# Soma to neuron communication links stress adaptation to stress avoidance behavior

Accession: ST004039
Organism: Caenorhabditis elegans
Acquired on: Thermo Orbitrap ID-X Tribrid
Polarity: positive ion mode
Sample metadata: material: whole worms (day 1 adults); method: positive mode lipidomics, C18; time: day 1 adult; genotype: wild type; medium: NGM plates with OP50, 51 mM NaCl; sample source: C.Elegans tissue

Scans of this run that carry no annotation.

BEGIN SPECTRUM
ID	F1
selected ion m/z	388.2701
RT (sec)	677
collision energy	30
- 88.112 <100>
- 138.132 <82>
- 204.990 <78>
- 290.079 <73>
END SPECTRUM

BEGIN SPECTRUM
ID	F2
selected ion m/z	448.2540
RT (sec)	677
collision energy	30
- 52.577 <100>
- 57.818 <76>
- 64.623 <76>
- 107.341 <76>
- 111.188 <80>
END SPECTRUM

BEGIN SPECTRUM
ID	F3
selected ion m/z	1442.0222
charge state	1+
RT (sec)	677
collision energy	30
- 181.799 <11>
- 184.074 <36>
- 318.886 <9>
- 327.288 <43>
- 549.487 <90>
- 611.503 <100>
- 612.502 <12>
- 942.575 <10>
- 942.801 <12>
- 1098.132 <11>
- 1437.664 <10>
END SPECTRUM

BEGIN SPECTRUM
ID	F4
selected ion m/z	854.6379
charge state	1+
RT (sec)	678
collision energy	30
- 183.123 <4>
- 184.073 <100>
- 190.980 <4>
- 320.828 <5>
- 796.580 <6>
- 798.795 <4>
END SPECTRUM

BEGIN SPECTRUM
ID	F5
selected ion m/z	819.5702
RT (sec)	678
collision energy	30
- 86.096 <4>
- 125.000 <2>
- 146.982 <5>
- 184.073 <100>
- 603.536 <2>
- 614.518 <1>
- 635.499 <1>
- 636.504 <4>
- 760.493 <2>
- 819.568 <1>
END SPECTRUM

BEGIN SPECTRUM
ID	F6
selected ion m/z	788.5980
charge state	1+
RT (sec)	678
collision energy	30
- 86.096 <6>
- 125.000 <3>
- 184.073 <100>
- 185.077 <42>
- 186.077 <36>
- 187.081 <6>
- 297.065 <1>
- 362.893 <2>
END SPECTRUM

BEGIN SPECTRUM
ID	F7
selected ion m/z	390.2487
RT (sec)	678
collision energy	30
- 149.023 <100>
- 153.127 <19>
- 339.780 <20>
- 364.112 <22>
- 377.699 <21>
END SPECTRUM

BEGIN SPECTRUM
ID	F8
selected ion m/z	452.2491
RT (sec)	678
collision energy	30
- 105.083 <100>
- 137.947 <100>
- 178.563 <96>
END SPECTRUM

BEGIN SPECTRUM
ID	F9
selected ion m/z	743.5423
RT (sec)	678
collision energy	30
- 81.013 <22>
- 146.982 <58>
- 184.074 <73>
- 575.506 <100>
- 600.111 <24>
END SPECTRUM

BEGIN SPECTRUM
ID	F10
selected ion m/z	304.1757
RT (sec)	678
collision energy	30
- 58.842 <81>
- 69.840 <77>
- 101.198 <86>
- 123.936 <78>
- 146.447 <95>
- 263.388 <100>
END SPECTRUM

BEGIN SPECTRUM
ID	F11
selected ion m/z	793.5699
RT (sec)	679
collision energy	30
- 113.106 <15>
- 146.981 <20>
- 184.073 <100>
- 234.146 <18>
- 352.876 <16>
- 436.946 <17>
- 577.518 <35>
END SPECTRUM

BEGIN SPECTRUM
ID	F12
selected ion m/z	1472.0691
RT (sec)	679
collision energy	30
- 184.073 <100>
- 185.075 <9>
- 635.822 <7>
- 720.559 <16>
- 743.096 <8>
END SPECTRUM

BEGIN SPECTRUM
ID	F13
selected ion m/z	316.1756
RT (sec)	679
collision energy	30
- 51.613 <69>
- 64.728 <100>
- 116.749 <83>
- 126.492 <85>
- 148.185 <84>
- 190.089 <90>
- 221.651 <77>
- 239.598 <72>
END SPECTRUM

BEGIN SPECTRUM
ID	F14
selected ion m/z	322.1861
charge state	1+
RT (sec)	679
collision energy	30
- 60.253 <85>
- 72.385 <90>
- 94.218 <100>
- 99.900 <91>
- 128.945 <82>
END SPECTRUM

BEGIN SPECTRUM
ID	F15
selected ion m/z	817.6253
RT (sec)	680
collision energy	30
- 86.096 <15>
- 146.982 <45>
- 167.132 <13>
- 184.074 <100>
- 201.107 <12>
- 278.963 <13>
- 613.513 <13>
- 635.502 <68>
- 759.501 <21>
END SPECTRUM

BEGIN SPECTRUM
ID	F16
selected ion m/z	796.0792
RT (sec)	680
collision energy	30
- 86.096 <3>
- 125.000 <1>
- 184.073 <100>
END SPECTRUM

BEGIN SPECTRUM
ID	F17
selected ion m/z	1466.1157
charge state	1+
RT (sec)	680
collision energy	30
- 164.009 <3>
- 184.073 <100>
- 720.550 <8>
- 746.581 <5>
END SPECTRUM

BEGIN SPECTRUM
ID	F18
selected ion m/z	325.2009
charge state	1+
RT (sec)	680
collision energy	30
- 60.009 <100>
- 60.515 <98>
- 81.259 <94>
- 101.604 <97>
- 120.171 <94>
- 165.654 <88>
- 239.800 <90>
- 268.390 <95>
END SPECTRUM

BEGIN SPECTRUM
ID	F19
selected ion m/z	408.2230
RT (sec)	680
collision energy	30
- 67.133 <82>
- 69.286 <88>
- 77.741 <100>
- 91.526 <96>
- 114.148 <78>
- 168.606 <84>
- 192.131 <83>
- 237.204 <83>
- 298.603 <81>
END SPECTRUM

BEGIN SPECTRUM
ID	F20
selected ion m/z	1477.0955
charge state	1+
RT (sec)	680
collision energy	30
- 184.073 <100>
- 185.077 <18>
- 185.809 <3>
- 186.078 <3>
- 785.600 <4>
- 910.944 <3>
END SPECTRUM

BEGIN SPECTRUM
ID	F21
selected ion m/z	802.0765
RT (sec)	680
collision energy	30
- 169.014 <17>
- 184.073 <100>
- 271.018 <19>
- 552.744 <16>
- 603.535 <30>
END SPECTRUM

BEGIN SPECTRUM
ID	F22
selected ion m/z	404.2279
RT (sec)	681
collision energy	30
- 92.722 <99>
- 149.888 <100>
END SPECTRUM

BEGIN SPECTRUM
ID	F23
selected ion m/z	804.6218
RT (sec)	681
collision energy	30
- 184.073 <100>
- 188.096 <5>
- 454.305 <6>
- 504.346 <7>
- 507.368 <6>
- 518.497 <5>
END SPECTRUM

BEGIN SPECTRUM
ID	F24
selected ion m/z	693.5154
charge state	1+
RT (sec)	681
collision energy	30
- 79.061 <27>
- 547.846 <23>
- 550.487 <41>
- 551.495 <55>
- 552.499 <100>
END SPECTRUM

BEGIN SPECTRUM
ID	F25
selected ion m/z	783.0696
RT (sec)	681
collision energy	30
- 86.096 <4>
- 125.000 <1>
- 146.982 <1>
- 184.073 <100>
- 613.521 <2>
END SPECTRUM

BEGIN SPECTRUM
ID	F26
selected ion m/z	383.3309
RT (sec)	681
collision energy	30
- 109.101 <28>
- 178.066 <27>
- 302.796 <29>
- 313.829 <35>
- 383.330 <100>
END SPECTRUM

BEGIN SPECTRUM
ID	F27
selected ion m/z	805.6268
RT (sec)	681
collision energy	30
- 86.096 <26>
- 95.086 <5>
- 109.101 <4>
- 145.188 <3>
- 146.982 <100>
- 149.015 <3>
- 151.145 <3>
- 162.158 <4>
- 184.073 <37>
- 250.180 <3>
- 490.858 <4>
- 601.521 <35>
- 623.501 <84>
- 623.625 <6>
- 689.296 <4>
- 747.491 <47>
END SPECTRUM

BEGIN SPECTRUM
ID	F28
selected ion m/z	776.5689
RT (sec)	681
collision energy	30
- 86.096 <14>
- 95.909 <8>
- 146.983 <23>
- 149.122 <7>
- 184.073 <100>
- 337.148 <9>
END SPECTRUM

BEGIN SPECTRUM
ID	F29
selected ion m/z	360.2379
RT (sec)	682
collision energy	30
- 57.626 <88>
- 59.340 <93>
- 66.894 <100>
- 72.444 <98>
- 87.855 <86>
- 174.205 <93>
- 284.233 <98>
END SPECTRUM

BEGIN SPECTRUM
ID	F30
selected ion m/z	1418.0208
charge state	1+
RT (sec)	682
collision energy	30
- 184.075 <21>
- 275.328 <23>
- 338.014 <19>
- 347.323 <19>
- 516.462 <18>
- 545.629 <22>
- 549.491 <93>
- 587.505 <100>
- 713.992 <24>
END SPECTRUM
